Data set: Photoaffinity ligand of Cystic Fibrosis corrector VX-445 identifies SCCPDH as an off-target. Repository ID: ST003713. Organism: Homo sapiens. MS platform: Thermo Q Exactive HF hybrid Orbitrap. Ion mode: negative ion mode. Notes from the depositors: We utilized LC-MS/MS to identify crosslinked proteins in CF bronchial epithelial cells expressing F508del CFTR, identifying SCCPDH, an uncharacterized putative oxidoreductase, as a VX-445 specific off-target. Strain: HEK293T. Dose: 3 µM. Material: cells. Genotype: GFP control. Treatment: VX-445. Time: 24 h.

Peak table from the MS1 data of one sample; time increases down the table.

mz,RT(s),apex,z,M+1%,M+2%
89.005,133,1.2e5,-,-,-
166.050,133,7.8e4,-,-,-
179.014,133,5.5e4,-,-,-
87.009,133,3.9e4,-,-,-
318.028,133,2.5e4,-,-,-
206.013,133,2.5e4,-,-,-
98.061,134,2.6e4,-,-,-
252.001,134,2.4e4,-,-,-
202.019,134,2.0e5,-,-,-
129.020,134,5.4e4,-,-,-
103.024,134,4.9e4,-,-,-
276.019,134,4.6e4,-,-,-
221.023,134,3.8e4,-,-,-
275.018,134,2.9e4,-,-,-
260.045,134,2.8e4,-,-,-
218.031,134,1.8e5,1,16,44
135.010,134,1.2e5,-,-,-
246.026,134,9.1e4,-,-,-
179.015,134,4.8e4,-,-,-
245.030,134,4.7e4,-,-,-
233.009,134,2.3e5,-,-,-
106.041,134,1.3e5,-,-,-
247.028,134,1.3e5,-,-,-
201.022,134,9.3e4,-,-,-
150.026,134,4.0e4,-,-,-
290.033,134,2.7e4,-,-,-
230.014,134,2.5e4,-,-,-
157.015,135,1.0e5,-,-,-
263.034,135,9.5e4,-,-,-
207.018,135,3.6e4,-,-,-
206.021,135,3.0e4,-,-,-
231.010,135,2.9e4,-,-,-
161.006,135,2.8e4,-,-,-
219.027,135,1.4e5,-,-,-
176.022,135,7.1e4,-,-,-
175.020,135,6.7e4,-,-,-
305.049,135,3.8e4,-,-,-
88.009,135,3.0e4,-,-,-
136.862,135,2.5e4,-,-,-
130.016,135,2.0e5,1,9,-
177.018,135,8.8e4,-,-,-
174.024,135,6.3e4,-,-,-
306.045,135,5.1e4,-,-,-
116.999,135,4.1e4,-,-,-
232.012,135,1.7e5,-,-,-
262.038,135,1.4e5,-,-,-
307.041,135,2.7e4,-,-,-
246.031,135,2.3e4,-,-,-
151.022,136,9.8e4,-,-,-
220.026,136,4.6e4,-,-,-
277.016,136,4.3e4,-,-,-
134.013,136,3.4e4,-,-,-
274.021,136,3.3e4,-,-,-
106.041,136,1.2e5,-,-,-
207.009,136,2.9e4,-,-,-
261.042,136,8.4e4,-,-,-
247.022,136,6.8e4,-,-,-
87.009,136,3.9e4,-,-,-
573.391,136,1.8e5,1,33,-
217.034,136,8.7e4,-,-,-
221.026,136,7.6e4,-,-,-
206.017,136,4.0e4,-,-,-
205.020,136,3.0e4,-,-,-
173.027,136,2.6e4,-,-,-
526.166,137,1.5e5,1,29,-
132.015,137,1.2e5,-,-,-
275.037,137,3.4e4,-,-,-
231.016,137,4.8e4,-,-,-
202.024,137,2.5e4,-,-,-
106.040,137,1.5e5,-,-,-
230.033,138,1.1e5,-,-,-
274.040,138,3.3e4,-,-,-
116.034,138,5.5e4,-,-,-
137.035,139,3.1e4,-,-,-
231.029,139,1.5e5,-,-,-
87.008,139,3.0e4,-,-,-
229.037,139,2.7e4,-,-,-
219.030,139,2.6e4,-,-,-
203.053,139,2.5e4,-,-,-
223.022,139,2.2e4,-,-,-
135.010,139,1.1e5,-,-,-
106.040,140,1.4e5,-,-,-
73.029,140,5.0e4,-,-,-
220.065,140,3.1e4,-,-,-
89.005,140,1.0e5,-,-,-
124.121,140,5.8e4,-,-,-
87.009,140,3.4e4,-,-,-
135.010,140,1.1e5,-,-,-
194.030,140,2.3e4,-,-,-
151.019,141,2.3e4,-,-,-
107.012,142,2.3e4,-,-,-
179.014,142,6.1e4,-,-,-
160.841,142,3.8e4,-,-,-
259.061,142,2.5e4,-,-,-
136.862,143,3.0e4,-,-,-
171.046,144,2.9e4,-,-,-
132.012,144,2.9e4,-,-,-
178.018,144,4.3e4,-,-,-
181.014,144,2.3e4,-,-,-
162.838,144,3.9e4,-,-,-
173.045,145,6.1e4,-,-,-
106.040,145,1.2e5,-,-,-
247.041,145,5.4e4,-,-,-
201.042,145,1.1e5,-,-,-
158.031,145,8.9e4,-,-,-
177.038,145,7.1e4,-,-,-
246.045,145,5.8e4,-,-,-
204.034,145,4.1e4,-,-,-
171.946,145,4.0e4,-,-,-
176.041,145,2.7e4,-,-,-
159.027,145,1.7e5,-,-,-
133.031,145,1.1e5,-,-,-
237.005,145,8.0e4,-,-,-
259.044,145,4.8e4,-,-,-
179.033,145,3.9e4,-,-,-
132.034,145,3.3e4,-,-,-
161.023,145,2.7e4,-,-,-
243.068,145,2.5e4,-,-,-
275.056,146,7.6e4,-,-,-
145.050,146,7.1e4,-,-,-
274.060,146,5.7e4,-,-,-
231.049,146,4.0e4,-,-,-
236.008,146,3.6e4,-,-,-
144.959,146,3.4e4,-,-,-
233.044,146,1.4e5,1,12,-
531.009,146,2.4e4,-,-,-
232.048,147,8.8e4,-,-,-
192.989,147,4.5e4,-,-,-
190.049,147,2.4e4,-,-,-
569.025,147,3.0e4,-,-,-
503.015,147,2.6e4,-,-,-
188.949,147,5.3e4,-,-,-
134.030,147,6.0e4,-,-,-
789.549,147,3.2e4,-,-,-
448.180,148,1.5e5,-,-,-
160.029,148,1.1e5,-,-,-
229.952,148,8.3e4,-,-,-
547.021,148,4.1e4,-,-,-
135.026,148,2.4e5,-,-,-
323.007,148,9.6e4,-,-,-
202.041,148,6.5e4,-,-,-
387.026,148,5.0e4,-,-,-
218.460,148,4.2e4,-,-,-
786.531,148,1.1e5,-,-,-
99.926,149,5.1e4,-,-,-
247.000,149,4.8e4,-,-,-
423.008,149,4.8e4,-,-,-
205.052,149,7.1e4,-,-,-
283.030,149,4.7e4,-,-,-
760.515,149,1.6e5,-,-,-
323.013,149,9.6e4,-,-,-
192.998,149,9.1e4,-,-,-
130.992,149,7.4e4,-,-,-
305.023,149,4.5e4,-,-,-
88.817,150,1.5e5,-,-,-
232.975,150,2.1e5,-,-,-
89.232,150,1.4e5,-,-,-
291.007,150,1.0e5,-,-,-
234.975,150,9.1e4,-,-,-
447.184,150,8.4e4,-,-,-
788.546,150,1.5e5,1,42,-
325.007,150,8.7e4,-,-,-
155.951,150,7.0e4,-,-,-
761.518,150,6.8e4,-,-,-
341.004,150,8.6e4,-,-,-
231.967,151,1.6e5,-,-,-
94.995,151,7.5e4,-,-,-
202.041,151,7.1e4,-,-,-
232.048,151,5.1e4,-,-,-
334.997,151,4.0e4,-,-,-
355.020,151,6.7e4,-,-,-
339.008,151,5.4e4,-,-,-
144.958,151,3.7e4,-,-,-
117.018,151,6.0e4,-,-,-
226.994,152,7.5e4,-,-,-
485.338,152,7.8e4,-,-,-
391.001,152,5.3e4,-,-,-
244.968,152,4.9e4,-,-,-
445.011,152,3.7e4,-,-,-
293.033,152,4.0e4,-,-,-
134.030,152,6.4e4,-,-,-
349.013,152,3.6e4,-,-,-
252.088,153,8.9e4,-,-,-
288.986,153,6.2e4,-,-,-
300.992,153,4.6e4,-,-,-
283.001,153,4.1e4,-,-,-
384.993,153,3.0e4,-,-,-
188.997,153,4.4e4,-,-,-
103.003,153,7.0e4,-,-,-
418.996,153,3.6e4,-,-,-
886.555,153,9.6e4,-,-,-
221.012,153,9.5e4,-,-,-
116.995,153,4.5e4,-,-,-
134.864,153,4.1e4,-,-,-
463.022,153,3.9e4,-,-,-
217.012,153,3.5e4,-,-,-
220.984,153,2.7e4,-,-,-
96.969,154,3.3e4,-,-,-
233.004,154,3.2e4,-,-,-
430.995,154,2.6e4,-,-,-
